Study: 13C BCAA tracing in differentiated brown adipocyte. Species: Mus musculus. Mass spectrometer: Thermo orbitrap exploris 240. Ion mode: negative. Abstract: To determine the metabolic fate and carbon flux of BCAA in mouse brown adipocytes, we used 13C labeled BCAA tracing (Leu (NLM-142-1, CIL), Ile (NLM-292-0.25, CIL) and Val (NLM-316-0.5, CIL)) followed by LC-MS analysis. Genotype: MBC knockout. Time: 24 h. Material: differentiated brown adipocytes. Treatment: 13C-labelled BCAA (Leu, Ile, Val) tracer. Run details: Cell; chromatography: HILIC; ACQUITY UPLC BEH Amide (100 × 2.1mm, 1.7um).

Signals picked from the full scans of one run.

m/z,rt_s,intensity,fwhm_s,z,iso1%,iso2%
252.0466,385,8.1e5,4,-,-,-
119.0171,385,6.9e5,3,-,-,-
458.0742,385,6.6e5,3,-,-,-
143.9914,385,6.2e5,4,-,-,-
239.0774,385,5.3e5,3,-,-,-
504.9709,385,4.1e5,3,-,-,-
171.0468,385,3.1e5,3,-,-,-
316.0503,385,2.5e5,3,-,-,-
416.0526,386,8.7e5,3,-,-,-
594.9902,386,8.6e5,4,-,-,-
334.0499,386,7.6e5,5,-,-,-
803.9628,386,7.5e5,4,-,-,-
498.0558,386,7.1e5,3,-,-,-
614.9863,386,6.4e5,6,-,-,-
545.9729,386,5.5e5,7,-,-,-
696.9890,386,5.4e5,6,-,-,-
639.9564,386,4.7e5,6,-,-,-
669.4794,386,4.6e5,5,-,-,-
721.9592,386,4.4e5,5,2,49,-
606.9709,386,4.2e5,5,2,41,-
540.0776,386,3.8e5,3,-,-,-
331.0003,386,3.7e5,6,-,-,-
598.9547,386,3.7e5,10,-,-,-
587.4764,386,3.4e5,5,-,-,-
647.9725,386,3.4e5,6,-,-,-
335.0342,386,3.3e5,4,-,-,-
658.9757,386,3.0e5,6,-,-,-
580.0589,386,2.9e5,4,-,-,-
320.9972,386,2.5e5,5,-,-,-
524.9676,386,2.5e5,8,-,-,-
774.9425,386,2.1e5,7,-,-,-
485.0030,386,2.1e5,6,-,-,-
802.9540,386,2.0e5,6,-,-,-
692.9392,386,2.0e5,7,-,-,-
413.0024,386,1.9e5,5,-,-,-
127.9965,386,1.7e5,6,-,-,-
416.0218,386,1.5e5,8,-,-,-
194.9885,386,1.3e5,7,-,-,-
124.0016,387,9.9e5,6,-,-,-
657.4984,387,9.0e5,4,2,121,-
